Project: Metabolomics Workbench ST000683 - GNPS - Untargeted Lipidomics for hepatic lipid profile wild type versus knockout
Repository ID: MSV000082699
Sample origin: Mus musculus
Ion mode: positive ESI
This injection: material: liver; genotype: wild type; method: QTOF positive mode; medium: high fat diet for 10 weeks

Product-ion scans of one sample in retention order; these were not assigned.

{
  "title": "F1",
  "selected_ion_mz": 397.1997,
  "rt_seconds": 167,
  "ms2": [[95.0483, 0.014], [111.0461, 0.015], [115.0584, 0.015], [118.0418, 0.015], [119.0859, 0.361], [129.0504, 0.016], [133.0601, 0.079], [133.0708, 0.087], [133.1062, 0.016], [135.0820, 0.052], [143.0860, 0.017], [155.0287, 0.017], [173.0509, 0.090], [263.1262, 0.273], [267.1686, 0.015], [285.1593, 0.043], [380.2235, 0.009], [397.1988, 1.000]]
}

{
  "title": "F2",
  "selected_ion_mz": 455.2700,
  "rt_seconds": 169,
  "ms2": [[59.0610, 0.016], [85.0303, 0.011], [301.1278, 0.017], [302.1390, 0.010], [320.1867, 0.010], [321.2107, 0.820], [335.2314, 0.040], [354.2247, 0.021], [395.2512, 0.194], [397.2545, 0.028], [397.2967, 0.019], [397.3080, 0.014], [413.2582, 0.056], [413.2760, 0.078], [414.2716, 1.000], [455.2679, 0.832]]
}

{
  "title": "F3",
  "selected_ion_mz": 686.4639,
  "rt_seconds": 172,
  "ms2": [[113.1311, 0.022], [149.0222, 0.337], [167.0326, 0.069], [184.0751, 0.011], [205.0856, 0.095], [261.1496, 0.049], [279.1577, 0.348], [391.2814, 1.000], [408.3061, 0.033], [616.1683, 0.011], [626.3022, 0.010], [627.3667, 0.010], [651.4959, 0.014], [669.3535, 0.011]]
}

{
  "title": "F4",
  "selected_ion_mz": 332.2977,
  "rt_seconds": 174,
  "ms2": [[61.0117, 0.090], [81.0703, 0.017], [83.0874, 0.016], [97.1048, 0.020], [109.1008, 0.030], [121.0964, 0.021], [142.0851, 0.018], [149.0604, 0.046], [151.0301, 0.031], [185.1142, 0.017], [240.2675, 0.048], [266.2862, 0.125], [267.2660, 0.196], [297.2676, 0.044], [314.2837, 0.121], [315.1567, 0.076], [315.2697, 0.535], [332.2982, 1.000]]
}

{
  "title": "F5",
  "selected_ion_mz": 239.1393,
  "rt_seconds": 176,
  "ms2": [[77.0389, 0.010], [80.9503, 0.049], [89.0622, 0.021], [105.0324, 0.067], [105.0466, 0.015], [110.0189, 0.023], [127.0520, 0.041], [152.0764, 0.027], [154.0955, 0.059], [155.0473, 0.072], [163.0732, 0.144], [163.1079, 0.028], [170.0792, 0.057], [180.1044, 0.039], [180.9046, 0.020], [180.9777, 0.059], [197.0937, 0.243], [239.1415, 1.000]]
}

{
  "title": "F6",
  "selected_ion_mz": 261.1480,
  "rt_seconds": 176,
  "ms2": [[81.0729, 0.080], [98.9753, 1.000], [99.9782, 0.237], [140.0034, 0.386], [141.0003, 0.193], [141.0413, 0.176], [158.9914, 0.072], [159.0343, 0.219], [160.0008, 0.112], [160.0367, 0.707], [174.1090, 0.156], [177.0790, 0.079], [201.0189, 0.126], [201.0620, 0.084], [219.1282, 0.219], [244.1631, 0.370], [261.1511, 0.239]]
}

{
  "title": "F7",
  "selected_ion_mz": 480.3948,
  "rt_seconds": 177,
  "ms2": [[88.1128, 0.207], [89.0702, 0.009], [89.1146, 0.089], [167.9933, 0.127], [174.1250, 0.025], [281.0502, 0.021], [319.2658, 0.025], [339.2656, 0.023], [339.2906, 0.089], [371.0966, 0.030], [419.2354, 0.019], [420.3256, 0.006], [445.3678, 0.007], [462.2589, 0.037], [462.3128, 0.065], [463.3827, 0.031], [463.3919, 0.014], [480.3971, 1.000]]
}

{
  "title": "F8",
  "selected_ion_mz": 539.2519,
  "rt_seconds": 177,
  "ms2": [[104.1116, 0.090], [119.0868, 0.080], [159.0777, 0.229], [184.0725, 0.398], [185.0757, 0.163], [231.0821, 0.136], [253.1264, 0.090], [261.1131, 0.112], [388.2532, 0.208], [479.1874, 0.089], [479.2086, 0.107], [481.2690, 0.125], [483.1999, 0.080], [483.2162, 0.178], [521.3826, 0.320], [522.3337, 0.111], [522.3466, 0.130], [539.2584, 1.000]]
}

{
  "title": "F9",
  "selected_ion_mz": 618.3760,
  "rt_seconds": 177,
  "ms2": [[88.0742, 0.006], [88.1127, 0.211], [119.0864, 0.008], [397.2025, 0.015], [411.1799, 0.008], [411.3102, 0.010], [435.1629, 0.008], [531.2711, 0.031], [531.2878, 0.015], [558.1624, 0.020], [559.1698, 0.038], [618.3724, 1.000]]
}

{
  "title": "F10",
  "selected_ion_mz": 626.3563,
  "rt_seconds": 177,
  "ms2": [[74.1002, 0.097], [88.1122, 1.000], [431.3904, 0.235], [433.3867, 0.745], [506.2836, 0.593], [566.1015, 0.090], [609.2622, 0.372]]
}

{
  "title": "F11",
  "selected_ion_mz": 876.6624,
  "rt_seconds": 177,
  "ms2": [[133.0849, 0.010], [177.1100, 0.010], [265.1745, 0.005], [313.3033, 0.006], [357.3396, 0.011], [575.5103, 0.015], [576.4980, 0.029], [577.5204, 0.320], [578.5150, 0.008], [579.5094, 0.006], [603.5347, 0.203], [605.5610, 0.006], [841.7871, 0.005], [858.5672, 0.006], [859.6412, 0.069], [859.7773, 0.010], [876.6576, 1.000]]
}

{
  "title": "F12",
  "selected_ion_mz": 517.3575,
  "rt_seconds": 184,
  "ms2": [[119.0853, 0.034], [127.0974, 0.088], [149.0756, 0.047], [193.0459, 0.055], [237.1637, 0.024], [239.2370, 0.036], [261.1201, 0.019], [310.2758, 0.139], [347.2886, 0.020], [387.3047, 0.702], [454.3994, 0.034], [455.3489, 0.071], [457.2793, 0.055], [457.3082, 0.029], [473.3574, 0.090], [499.3579, 0.308], [500.3842, 0.024], [517.3551, 1.000]]
}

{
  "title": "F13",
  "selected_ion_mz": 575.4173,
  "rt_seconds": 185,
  "ms2": [[59.0625, 0.080], [149.0218, 0.261], [150.0246, 0.110], [161.1262, 0.016], [205.0867, 0.197], [206.0898, 0.116], [279.1592, 0.382], [280.1627, 0.468], [387.3064, 0.170], [433.1480, 0.023], [455.2630, 0.020], [471.2538, 0.012], [499.3380, 0.025], [499.3571, 0.017], [515.0609, 0.013], [515.3027, 0.021], [517.3795, 0.069], [575.4182, 1.000]]
}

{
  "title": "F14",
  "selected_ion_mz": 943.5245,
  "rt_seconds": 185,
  "ms2": [[59.0621, 0.032], [367.2892, 0.020], [413.2722, 0.232], [419.1834, 0.015], [553.2555, 1.000], [599.3173, 0.025], [599.3477, 0.018], [883.4606, 0.066], [912.7726, 0.018], [943.5309, 0.529]]
}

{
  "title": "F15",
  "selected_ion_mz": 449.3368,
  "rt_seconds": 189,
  "ms2": [[59.0627, 0.500], [104.9921, 0.013], [117.0128, 0.010], [147.0159, 0.007], [243.0161, 0.023], [307.2409, 0.016], [315.2259, 0.016], [367.2819, 0.151], [389.2608, 0.062], [407.2531, 0.008], [417.1389, 0.008], [417.1606, 0.005], [449.3392, 1.000]]
}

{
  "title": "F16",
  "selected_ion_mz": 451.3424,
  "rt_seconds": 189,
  "ms2": [[59.0640, 0.220], [60.0620, 0.023], [60.0672, 0.031], [309.2115, 0.058], [331.2206, 0.030], [367.2894, 0.056], [368.2855, 0.060], [389.2697, 0.127], [391.2592, 0.025], [391.2802, 0.016], [392.2817, 0.025], [392.2943, 0.016], [416.3420, 0.093], [433.2646, 0.035], [433.3733, 0.043], [434.1537, 0.026], [434.2523, 0.043], [451.3406, 1.000]]
}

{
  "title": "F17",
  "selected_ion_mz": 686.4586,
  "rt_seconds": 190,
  "ms2": [[113.1329, 0.026], [149.0225, 0.369], [167.0338, 0.093], [205.0852, 0.081], [261.1417, 0.012], [261.1575, 0.018], [279.1588, 0.348], [296.1881, 0.020], [387.2350, 0.014], [391.2840, 1.000], [408.2997, 0.017], [408.3175, 0.023], [481.3940, 0.021], [503.3656, 0.016], [509.3829, 0.028], [651.4849, 0.083], [669.4971, 0.033], [686.4639, 0.211]]
}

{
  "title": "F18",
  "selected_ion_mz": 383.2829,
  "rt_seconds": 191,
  "ms2": [[301.1394, 0.044], [322.2031, 0.018], [323.2252, 1.000], [324.2247, 0.013]]
}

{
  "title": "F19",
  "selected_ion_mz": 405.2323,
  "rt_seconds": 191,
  "ms2": [[59.0618, 0.015], [120.9668, 0.012], [149.0206, 0.016], [149.0402, 0.013], [320.2395, 0.020], [322.2155, 0.075], [323.2254, 1.000], [341.2411, 0.020], [345.2118, 0.177], [345.3087, 0.027], [364.2525, 0.021], [405.2282, 0.745]]
}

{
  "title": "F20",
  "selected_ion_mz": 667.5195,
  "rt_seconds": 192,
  "ms2": [[309.2099, 0.158], [323.2266, 0.184], [341.2328, 0.007], [383.2473, 0.036], [415.2798, 0.006], [607.4048, 0.005], [607.4972, 0.192], [608.5010, 0.006], [649.5049, 0.007], [667.5176, 1.000]]
}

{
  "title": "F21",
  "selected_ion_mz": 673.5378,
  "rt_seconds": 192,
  "ms2": [[315.2282, 0.015], [329.2417, 1.000], [367.2812, 0.146], [389.2650, 0.066], [548.0195, 0.012], [613.5019, 0.109], [614.1697, 0.020], [616.1765, 0.014], [631.4852, 0.010], [638.1611, 0.014], [638.4656, 0.017], [673.5300, 0.839]]
}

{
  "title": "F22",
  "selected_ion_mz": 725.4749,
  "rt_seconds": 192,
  "ms2": [[145.1067, 0.134], [309.2043, 0.252], [323.2238, 0.346], [335.1260, 0.441], [335.2565, 0.127], [367.1738, 0.347], [367.2792, 0.587], [381.2966, 0.483], [413.2767, 0.339], [441.2032, 0.140], [441.2168, 0.260], [542.3979, 0.263], [607.4979, 0.385], [615.4544, 0.301], [665.5308, 0.280], [665.5710, 0.257], [667.5063, 1.000], [689.5102, 0.676]]
}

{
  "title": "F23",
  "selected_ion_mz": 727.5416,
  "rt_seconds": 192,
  "ms2": [[309.2100, 0.124], [323.2265, 0.128], [383.2461, 0.064], [443.2655, 0.183], [607.4997, 0.219], [667.5197, 1.000], [668.5247, 0.022], [727.5400, 0.142]]
}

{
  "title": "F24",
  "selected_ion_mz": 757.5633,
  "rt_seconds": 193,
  "ms2": [[301.1441, 0.018], [367.2806, 0.028], [413.2638, 1.000], [697.5292, 0.011], [757.5577, 0.365]]
}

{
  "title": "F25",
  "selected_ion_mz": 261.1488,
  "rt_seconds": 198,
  "ms2": [[54.9910, 0.019], [59.0608, 0.058], [98.9765, 1.000], [99.9818, 0.310], [140.0018, 0.337], [141.0059, 0.164], [142.1001, 0.090], [158.9950, 0.095], [159.0024, 0.158], [159.0274, 0.221], [159.0390, 0.032], [160.0061, 0.032], [160.0409, 0.222], [201.0528, 0.036], [201.0739, 0.107], [261.1466, 0.316]]
}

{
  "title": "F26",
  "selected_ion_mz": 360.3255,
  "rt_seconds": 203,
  "ms2": [[88.1125, 0.016], [105.0345, 0.131], [139.0762, 0.022], [142.0814, 0.040], [163.0758, 0.569], [240.9885, 0.032], [301.1150, 0.050], [301.1404, 0.168], [301.1762, 0.036], [302.1357, 0.043], [302.1592, 0.029], [311.2932, 0.066], [325.1673, 0.015], [325.2310, 0.030], [343.1466, 0.139], [343.2937, 0.023], [343.3212, 0.015], [360.3227, 1.000]]
}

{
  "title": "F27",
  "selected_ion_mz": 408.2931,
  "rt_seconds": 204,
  "ms2": [[57.0721, 0.013], [71.0860, 0.034], [113.1320, 0.029], [121.0269, 0.014], [136.0429, 0.011], [149.0230, 1.000], [167.0327, 0.165], [261.1468, 0.043], [279.1570, 0.119], [349.2409, 0.020], [390.0509, 0.011], [391.2829, 0.675], [408.2907, 0.049]]
}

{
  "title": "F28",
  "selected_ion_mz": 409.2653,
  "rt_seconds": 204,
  "ms2": [[57.0723, 0.024], [71.0867, 0.023], [81.0747, 0.013], [113.1325, 0.037], [114.1337, 0.018], [121.0256, 0.024], [136.0403, 0.024], [149.0228, 0.751], [150.0261, 0.399], [167.0343, 0.136], [168.0337, 0.084], [262.1521, 0.049], [279.1575, 0.041], [280.1648, 0.086], [349.2424, 0.610], [350.2428, 0.018], [391.0472, 0.019], [392.2875, 1.000]]
}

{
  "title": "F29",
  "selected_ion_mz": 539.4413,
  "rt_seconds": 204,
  "ms2": [[59.0635, 1.000], [83.0848, 0.138], [149.0203, 0.231], [184.0731, 0.103], [219.0829, 0.056], [233.1805, 0.173], [244.1584, 0.177], [261.0987, 0.122], [261.1158, 0.122], [413.2494, 0.384], [453.2484, 0.322], [479.2156, 0.083], [479.2542, 0.083], [479.2697, 0.166], [481.2661, 0.249], [495.3130, 0.463]]
}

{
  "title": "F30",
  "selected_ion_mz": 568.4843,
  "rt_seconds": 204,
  "ms2": [[88.1115, 0.019], [89.0604, 0.049], [99.1163, 0.006], [119.0890, 0.007], [133.0821, 0.029], [177.1115, 0.057], [184.0749, 0.093], [221.1371, 0.038], [313.2829, 0.028], [327.1946, 0.026], [465.2332, 0.020], [507.0029, 0.011], [508.2440, 0.097], [508.3885, 0.054], [533.3558, 0.007], [551.3495, 0.015], [551.4509, 0.397], [568.4761, 1.000]]
}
